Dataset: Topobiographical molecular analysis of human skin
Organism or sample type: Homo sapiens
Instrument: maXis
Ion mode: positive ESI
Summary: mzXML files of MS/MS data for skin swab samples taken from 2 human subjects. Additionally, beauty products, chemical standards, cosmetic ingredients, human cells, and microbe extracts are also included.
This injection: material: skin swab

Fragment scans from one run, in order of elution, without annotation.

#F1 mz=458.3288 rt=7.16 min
strong (>30%): 446.8318 449.3083 449.8086 455.3403
medium (5-30%): 133.0839 177.1085 210.1105 211.1110 221.1381 276.1566 328.7588 330.2385 333.1932 342.2211 348.7136 351.1950 351.6982 447.3315 447.8289 448.3279 450.3013 450.8063

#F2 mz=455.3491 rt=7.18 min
strong (>30%): 446.8318 447.3334 449.3065 455.3459
medium (5-30%): 133.0840 140.0485 177.1095 210.1125 219.1208 254.1392 301.2694 340.2101 349.2149 351.2022 369.3022 374.2589 375.0632 425.8358 439.8368 447.8284 449.8174 452.3912

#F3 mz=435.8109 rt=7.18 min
strong (>30%): 424.8179 425.3130 427.2925 427.7962
medium (5-30%): 177.1177 210.1212 252.1685 265.1591 276.1591 295.6844 318.1921 329.1863 330.2346 350.2783 417.3405 418.3268 421.2369 425.8185 426.3324 428.2997 428.7983 433.3247

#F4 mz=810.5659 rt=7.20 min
strong (>30%): 810.5629
medium (5-30%): 133.0859 311.2896 806.6074 807.6132 808.0399 808.5074
weak (<5%): 89.0606 130.0892 138.0883 173.1284 175.1275 203.1509 205.0056 263.0880 393.2127 432.9590 588.9149 721.6484 731.5092 756.4537 785.9189

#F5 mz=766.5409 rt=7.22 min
strong (>30%): 766.5377
medium (5-30%): 133.0842 283.2556 299.9871 311.2906 312.2896 364.7658 698.9021 739.3541 754.0056 756.4757 762.5847 763.0070 763.5734 764.4365 764.9779
weak (<5%): 261.9895 288.1537 360.1216 438.2580 738.6839 756.9734

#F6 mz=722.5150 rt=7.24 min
strong (>30%): 722.5109
medium (5-30%): 283.2594 311.2956 718.5669 719.0054 719.5671
weak (<5%): 133.0845 134.0878 135.1189 190.1192 217.0715 267.1865 284.1785 338.6518 343.9261 421.2371 426.9404 437.2681 549.4476 572.3206 630.4451 711.9651

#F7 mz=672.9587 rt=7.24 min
strong (>30%): 133.0856 283.2603 284.2634 311.2914 672.9503
medium (5-30%): 107.0701 111.0481 121.0631 127.1455 142.1671 177.1132 245.1368 312.2943 315.6973 459.2720 503.3032 511.7625 536.3380 655.5022 669.7254 669.7731 671.4321

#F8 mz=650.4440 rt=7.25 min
strong (>30%): 283.2622 650.4402
medium (5-30%): 133.0847 155.0691 284.2624 311.2932 337.1028 365.1522 393.2172 641.7452 641.9338 642.4244 647.4250 647.7447 648.0814 648.4392
weak (<5%): 117.0931 144.0747 331.1788 643.3969 644.0669 644.9704

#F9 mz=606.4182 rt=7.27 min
strong (>30%): 283.2604 606.4123
medium (5-30%): 133.0888 177.1084 261.1313 284.2654 285.2706 311.2900 331.1679 365.1308 393.2171 525.2985 551.3091 567.2952 597.8992 598.3973 598.9175 600.3736 600.8768 603.7214 604.3931
weak (<5%): 604.7025

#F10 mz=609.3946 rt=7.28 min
strong (>30%): 283.2628 606.4159 606.9116 609.3939
medium (5-30%): 284.2652 597.8992 598.4032 600.8735 607.4172
weak (<5%): 133.0875 177.1096 188.1071 285.2725 308.7349 372.3195 415.2542 419.2467 471.2365 598.9067 600.3680 605.7205 606.0507

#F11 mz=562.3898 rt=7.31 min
strong (>30%): 283.2621 553.8739 562.3860
medium (5-30%): 133.0865 284.2665 554.3752 554.8778 556.3518 556.8506
weak (<5%): 177.1135 199.0953 205.0857 260.1106 285.2690 311.2975 357.9031 483.1990 544.5887 553.6987 554.2632 558.1128 560.2519

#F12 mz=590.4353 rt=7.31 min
strong (>30%): 283.2606 590.4314
medium (5-30%): 133.0837 134.0879 151.0979 155.0719 202.9132 229.1362 240.1232 252.1246 274.1734 277.2038 284.2656 311.2960 337.0936 371.2404 381.1021 570.4614 586.8847 587.3819 587.8337 588.4808

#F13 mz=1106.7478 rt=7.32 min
strong (>30%): 283.2625 1106.7405
medium (5-30%): 133.0860 135.1144 177.1171 265.1627 284.2647 285.2751 296.1602 311.2867 472.0844 505.6017 575.2880 579.9660 741.9520 803.3947 922.0690 965.5732 984.4955 1034.9634 1089.7201 1090.7119

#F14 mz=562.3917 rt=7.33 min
strong (>30%): 283.2616 562.3870
medium (5-30%): 284.2642 553.8702 554.3743 554.8813 556.3447 556.8509 557.3452
weak (<5%): 89.0613 133.0872 177.1104 204.1496 393.2117 421.2491 427.7293 437.2679 483.3384 545.8577 554.0192 555.3756 560.8585

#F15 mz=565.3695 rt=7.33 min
strong (>30%): 283.2627 562.8929 563.3914 565.3688
medium (5-30%): 133.0843 284.2648 553.8777 554.3846 554.8796 555.3745 556.3502 556.8461 562.3829
weak (<5%): 267.2742 274.1369 283.1437 285.2615 375.1916 525.7180 526.3016 542.4791 555.8944

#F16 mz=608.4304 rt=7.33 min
strong (>30%): 283.2605 284.2623 608.4286
medium (5-30%): 133.0887 134.0970 187.0884 233.0680 263.1364 283.1336 305.1434 326.2113 365.1363 553.2474 572.0255 584.3066 599.6992 599.9181 600.0399 605.0372 605.7093 606.2914 606.8284

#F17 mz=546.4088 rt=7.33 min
strong (>30%): 283.2613 284.2638 546.4023
medium (5-30%): 102.0651 111.0397 230.1133 252.1243 262.1311 275.1364 285.2757 296.1564 305.1503 307.1819 311.2906 329.3104 331.1556 393.2482 394.7676 455.3192 534.8470 535.3431 543.3440

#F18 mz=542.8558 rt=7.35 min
strong (>30%): 283.2610 540.3723 540.4467 540.8740 542.8511
medium (5-30%): 99.0416 109.0987 133.0866 177.1101 284.2633 523.4163 524.4207 531.8600 532.3601 532.8602 533.3610 534.3380 534.8398 535.3364
weak (<5%): 311.2857 327.2024 359.7139

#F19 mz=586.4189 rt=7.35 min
strong (>30%): 283.2614 586.4157
medium (5-30%): 102.0650 124.0784 133.0831 284.2638 311.2915 312.2998 472.2866 521.4412 575.7210 577.9050 578.3986 578.4481 578.8961 580.3623 583.3824 584.4679
weak (<5%): 95.0823 157.1569 276.1517 528.6711

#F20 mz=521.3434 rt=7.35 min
strong (>30%): 283.2618 518.8596 521.3405
medium (5-30%): 133.0823 284.2640 285.2618 296.1492 412.7757 509.8435 510.3480 510.8442 511.3427 512.3242 512.8217 513.3268 518.3549 519.3584
weak (<5%): 131.0660 155.0700 241.1343 437.2801 507.3727

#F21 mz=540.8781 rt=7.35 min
strong (>30%): 283.2614
medium (5-30%): 99.0407 133.0818 284.2690 311.2902 362.1880 413.3333 434.8016 512.2838 523.2543 531.8593 532.3577 533.8880 534.3421 536.3567 539.0020 539.3603 540.8721
weak (<5%): 110.1030 209.9366 243.1576 365.1377

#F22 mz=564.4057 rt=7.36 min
strong (>30%): 283.2606 564.4019
medium (5-30%): 133.0856 221.1325 281.2410 284.2640 555.8851 556.3889 556.8878 557.3796 558.3677 562.3789 562.8834
weak (<5%): 128.0788 175.1296 233.1812 239.2395 285.2675 333.1785 509.2221 517.3409 561.3451

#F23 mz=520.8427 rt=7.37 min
strong (>30%): 283.2610 518.3557 520.8359
medium (5-30%): 113.0600 221.1266 284.2618 285.1612 354.1881 509.8458 510.3483 510.8567 512.3220 512.8249 513.3286 518.8629
weak (<5%): 115.1092 123.1192 297.2180 337.1021 381.3306 392.7712 419.2275

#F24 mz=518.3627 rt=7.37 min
strong (>30%): 283.2620 518.3608
medium (5-30%): 105.0350 113.1297 177.0921 189.0952 216.0795 273.1830 279.0769 284.2679 329.1841 401.9538 415.2031 509.8484 510.8567 511.8667 512.3223 512.8962 513.3289 515.2599 515.3610 516.2626

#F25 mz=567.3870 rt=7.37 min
strong (>30%): 283.2631 284.2637 564.3999 564.9019 567.3801
medium (5-30%): 95.0843 133.0845 144.0769 149.1271 251.1844 262.1922 302.2018 373.7475 374.1588 552.2844 556.3892 556.9004 557.3467 558.3552 558.8805 559.3700 565.4062

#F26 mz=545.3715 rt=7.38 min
strong (>30%): 283.2612 284.2648 542.8903 545.3691
medium (5-30%): 133.0847 533.8741 534.3735 534.8814 536.3546 536.8516 542.3866 543.3912
weak (<5%): 218.0990 221.1388 283.3311 285.2663 311.1742 311.2901 333.1848 377.2143 521.3146 539.0164

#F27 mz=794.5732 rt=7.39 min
strong (>30%): 794.5652
medium (5-30%): 790.6160
weak (<5%): 106.0317 115.0751 231.1919 249.0400 291.2250 311.2951 351.2689 397.2126 448.3064 480.4012 505.3422 515.1953 547.3430 547.8734 679.4396 752.7618 788.6917 791.5288 791.6432 792.6096

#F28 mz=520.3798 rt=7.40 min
strong (>30%): 283.2614 511.8620 520.3753
medium (5-30%): 133.0829 284.2649 512.3619 512.8688 514.3386 514.8395
weak (<5%): 124.0820 177.1123 221.2300 232.1310 276.1518 285.2753 295.6844 348.7659 377.2173 415.3409 421.2408 513.3577 513.3754

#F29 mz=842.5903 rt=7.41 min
strong (>30%): 283.2597 842.5787
medium (5-30%): 163.0230 185.1139 211.0386 284.2638 284.8053 311.2985 312.2915 337.1494 445.8866 774.9382 810.5040 822.5423 825.5531 826.5512 839.4852 840.4855 841.0148
weak (<5%): 111.0407 166.0680 357.1696

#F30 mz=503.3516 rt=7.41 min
strong (>30%): 283.2612 492.3289 500.8382 501.3444
medium (5-30%): 109.0998 133.0891 239.2346 284.2636 329.2309 421.2347 492.8247 493.3296 501.8444
weak (<5%): 90.8652 227.1059 286.2735 327.2804 340.2266 341.0522 373.2018 377.2209 455.7688

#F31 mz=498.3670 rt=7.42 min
strong (>30%): 283.2613 489.8512 498.3635
medium (5-30%): 284.2645 490.3517 490.8527 492.3272 492.8250
weak (<5%): 133.0824 177.1061 232.1314 239.2352 252.1720 265.1642 276.1555 281.2448 330.2279 377.2096 481.3523 491.3509 493.3263 496.4229

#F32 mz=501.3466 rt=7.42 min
strong (>30%): 283.2613 489.8488
medium (5-30%): 133.0822 239.2348 284.2682 490.3552 490.8504 492.3251 492.8286 498.3611 498.8595 499.3703 501.3432
weak (<5%): 96.0914 177.1133 243.0589 277.2105 285.2708 373.2063 481.2663 491.3506 493.3382

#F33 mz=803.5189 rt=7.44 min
strong (>30%): 803.5125
medium (5-30%): 284.2660 311.2924 312.2942 797.0199 797.5542 799.5433 800.5699 801.5768
weak (<5%): 155.0705 179.1311 251.1500 283.2662 419.7737 487.5573 547.2744 548.2704 659.2670 754.9897 773.4290 782.5068 796.5510

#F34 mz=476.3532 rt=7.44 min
strong (>30%): 283.2634 467.8377 476.3521
medium (5-30%): 89.0550 95.0825 102.0672 133.0841 135.1167 239.2398 284.2623 285.2700 373.1908 375.2869 441.2917 448.7803 459.3311 468.3408 468.8379 470.3152 470.8169 471.3229 471.8144

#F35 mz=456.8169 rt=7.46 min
strong (>30%): 283.2614 284.2667 445.8113 448.3061 448.8000
medium (5-30%): 109.0978 141.1117 177.1646 183.0734 196.0820 197.2269 205.0910 231.0178 239.2173 308.0712 310.1931 337.1606 437.2888 446.3274 454.3395 454.8400 455.1742

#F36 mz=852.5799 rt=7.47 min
strong (>30%): 852.5742
medium (5-30%): 177.1098 284.2631 831.5765 848.6176 849.6316
weak (<5%): 205.0741 207.0519 265.1562 283.2616 286.2705 301.1455 418.0361 595.3270 713.3892 763.5070 843.5298 844.8393 847.6212 848.5388 850.5765 850.6411

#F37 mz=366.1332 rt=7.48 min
strong (>30%): 366.1355
medium (5-30%): 169.0794 300.0287 337.2339 352.7911

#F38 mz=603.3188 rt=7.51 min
strong (>30%): 603.3135
medium (5-30%): 133.0880 148.1307 159.1119 193.0496 195.0464 195.0658 239.0823 258.2534 312.2969 313.2744 329.2269 353.8590 375.2204 473.3236 499.3497 515.2685 524.4435 558.4071 560.9141 562.7283 576.6844

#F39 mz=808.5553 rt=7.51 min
strong (>30%): 808.5453
medium (5-30%): 95.0454 117.0927 155.1246 181.1212 243.9983 253.8694 283.2631 284.2645 354.8920 366.1296 374.8701 384.7854 420.2166 525.3114 539.8004 540.2716 551.2966 576.6367 767.0098 804.6009 805.5965

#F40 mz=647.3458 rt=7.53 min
strong (>30%): 647.3397
medium (5-30%): 135.1164 175.1010 195.0576 195.1493 215.0868 237.0701 259.1938 265.1002 271.1624 287.9611 294.1750 300.1831 303.1909 337.1025 358.2636 397.2360 415.3081 527.3870 587.0968 609.4264 645.4161

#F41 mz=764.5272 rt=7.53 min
strong (>30%): 764.5263
medium (5-30%): 102.0650 124.0828 133.0881 137.1298 254.9352 280.9230 283.2552 285.2749 311.2954 334.9006 351.2126 393.2636 420.2333 545.2374 545.7760 558.4170 743.5399 760.5716 761.2398 761.5767 762.9523

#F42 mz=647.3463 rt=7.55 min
strong (>30%): 647.3396
medium (5-30%): 239.0823 265.0920 337.1030 527.3956
weak (<5%): 142.9371 155.1001 212.9781 235.8932 251.0551 265.0360 313.1447 359.8121 371.2255 409.2892 483.3591 528.4033 543.3759 567.3915 567.4416 601.4089 631.1787

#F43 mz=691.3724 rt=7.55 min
strong (>30%): 571.4171 691.3647
medium (5-30%): 97.0995 133.0836 151.0317 223.1266 230.7971 239.0791 298.1750 366.1339 407.1041 441.2639 477.1340 568.3887 572.4302 590.4305 612.5005 652.3824 672.4509 678.4529 687.3811 689.5303

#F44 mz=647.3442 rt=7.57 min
strong (>30%): 647.3379
medium (5-30%): 117.0864 123.0772 149.1344 173.1466 177.1070 193.1272 251.0803 254.1550 265.0986 287.1429 329.2886 337.1066 347.2707 390.0845 527.3840 528.3929 529.3846 567.3322 567.4538 592.5823 598.3557

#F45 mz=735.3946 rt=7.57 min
strong (>30%): 615.4412 735.3923
medium (5-30%): 115.0708 115.1092 142.9389 143.9313 156.0771 221.1501 283.1170 311.2888 345.2249 616.4473 617.4531 634.4536 635.4656 656.5260 660.8853 674.4320 707.7493
weak (<5%): 111.0396 183.1472 279.1266

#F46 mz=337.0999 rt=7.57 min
strong (>30%): 337.1017
medium (5-30%): 149.1319 151.0977 162.0269 191.1732 199.1665 294.1002 326.0891 335.2086

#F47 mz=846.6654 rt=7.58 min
strong (>30%): 115.1069 141.1139 173.1534 175.1378 185.0948 200.8590 212.1316 231.1962 284.3289 289.2324 307.1467 308.9263 337.1492 372.1767 572.4101 619.4205 721.5053 722.4918 758.7842 827.5099 829.6266 843.6142

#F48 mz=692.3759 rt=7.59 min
strong (>30%): 571.4172 692.3711
medium (5-30%): 124.0739 133.0816 146.0955 221.1323 221.1559 239.0850 265.1566 283.1113 391.2802 439.3486 527.3856 572.4236 573.4218 589.3775 590.4302 611.4217 611.4750 612.4770 680.9791 689.4901

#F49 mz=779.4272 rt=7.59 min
strong (>30%): 659.4665 779.4188
medium (5-30%): 311.2861 660.4678 661.4759 678.4825 678.5333 679.4781 680.4821 691.3577 777.4223
weak (<5%): 117.0863 121.0585 124.0850 250.1768 253.1668 337.0941 358.9149 535.3339 656.0484 677.4801 777.7595

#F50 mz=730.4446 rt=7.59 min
strong (>30%): 633.4513 634.4560
medium (5-30%): 117.0906 133.0880 175.1312 177.1050 211.1309 241.1157 243.2010 252.0830 270.8252 365.1376 407.0316 448.2951 455.3271 463.9586 615.4398 634.9349 636.4639 649.4584 690.3184 730.4548

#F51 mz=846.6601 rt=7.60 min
strong (>30%): 846.6483
medium (5-30%): 115.1102 173.1521 231.1943 829.6151
weak (<5%): 117.0897 175.1345 233.1735 289.2382 293.2039 347.2734 349.2516 356.8950 467.9927 721.5018 765.5244 766.5268 779.3958 830.6113 830.6295 831.6172 843.5969

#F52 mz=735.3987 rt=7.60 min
strong (>30%): 735.3928
medium (5-30%): 117.0900 239.0858 615.4411 616.4434 634.4569 635.4507 655.4813
weak (<5%): 142.0957 173.1500 229.1416 243.1203 243.1513 265.0944 275.0227 367.2872 371.1648 442.2120 567.3863 635.4886 655.4951 656.4999

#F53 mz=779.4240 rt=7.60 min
strong (>30%): 659.4695 779.4167
medium (5-30%): 239.0747 314.7790 660.4784 677.4764 678.4758 679.4913 699.4479 699.5153
weak (<5%): 151.1073 156.9774 166.1319 195.0576 231.9521 265.1416 309.1205 499.0147 616.4480 659.8731 680.4911 700.5080

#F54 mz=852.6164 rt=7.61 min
strong (>30%): 852.6068
medium (5-30%): 760.5856 848.6636 849.6568
weak (<5%): 120.0020 173.1629 221.1411 232.1914 286.8554 295.1988 331.1958 447.2906 510.3548 619.4105 660.5015 721.5033 759.9839 773.3719 773.4162 813.3585 843.0123 850.6726

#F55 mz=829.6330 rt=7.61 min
strong (>30%): 173.1508 231.1921
medium (5-30%): 115.1107 117.0865 135.0817 175.1306 189.1388 232.1994 233.1740 275.2140 289.2349 291.2219 309.2775 310.2758 347.2821 405.3081 424.3473 523.3631 579.4620 706.4904 811.5936 826.4792

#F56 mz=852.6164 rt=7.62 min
strong (>30%): 852.6080
medium (5-30%): 760.5747 848.6577 849.6587
weak (<5%): 117.0865 173.1518 177.1090 297.2832 309.2833 337.1131 418.5034 460.8596 585.5569 637.8849 696.4288 764.5520 829.4968 832.6147 846.1452 848.5557 849.5523 850.6590

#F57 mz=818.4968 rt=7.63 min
strong (>30%): 721.5042 722.5112
medium (5-30%): 123.0790 311.2894 703.4900 716.5436 717.5493 718.5640 723.5092 735.3961
weak (<5%): 131.0775 195.1856 251.1908 327.2572 343.2516 349.2671 489.2837 521.2783 653.4700 725.5206 813.4731 815.9189

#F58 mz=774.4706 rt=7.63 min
strong (>30%): 677.4805 678.4840
medium (5-30%): 105.0717 138.0255 159.1197 227.1630 239.0889 251.0773 269.1595 277.1936 313.8665 325.2318 337.0182 338.1177 419.0486 434.3171 659.4789 665.4271 673.5244 676.5459 679.4837 680.4941

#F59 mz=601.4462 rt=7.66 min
strong (>30%): 592.9270 601.4413
medium (5-30%): 133.0861 171.1016 177.0824 177.1122 177.1486 204.0671 212.1838 242.1913 265.1331 291.2057 299.2573 333.1819 361.7228 377.2068 431.2602 593.4207 595.4023 598.4279 598.4619 599.4363

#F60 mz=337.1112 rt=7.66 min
strong (>30%): 151.1001 162.9062 335.1858

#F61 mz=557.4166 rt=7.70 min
strong (>30%): 549.3981 557.4125
medium (5-30%): 133.1019 136.9809 199.1188 223.0583 243.1453 299.0510 301.0588 312.1673 320.1637 355.2333 365.1340 368.2903 372.0999 373.1079 515.2853 548.9042 549.9039 551.3715 554.4117 555.4139

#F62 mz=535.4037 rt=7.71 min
strong (>30%): 526.8873 527.3865 529.3651 535.3989
medium (5-30%): 102.0720 107.9648 117.0907 165.0831 174.0714 177.1104 208.0255 334.7736 342.2761 361.2430 364.2937 406.2442 414.7436 448.8683 455.4931 498.4514 527.8870 530.5474

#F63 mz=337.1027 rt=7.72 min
strong (>30%): 337.1030
medium (5-30%): 106.0726 151.0684 279.9378 335.1759 335.2029
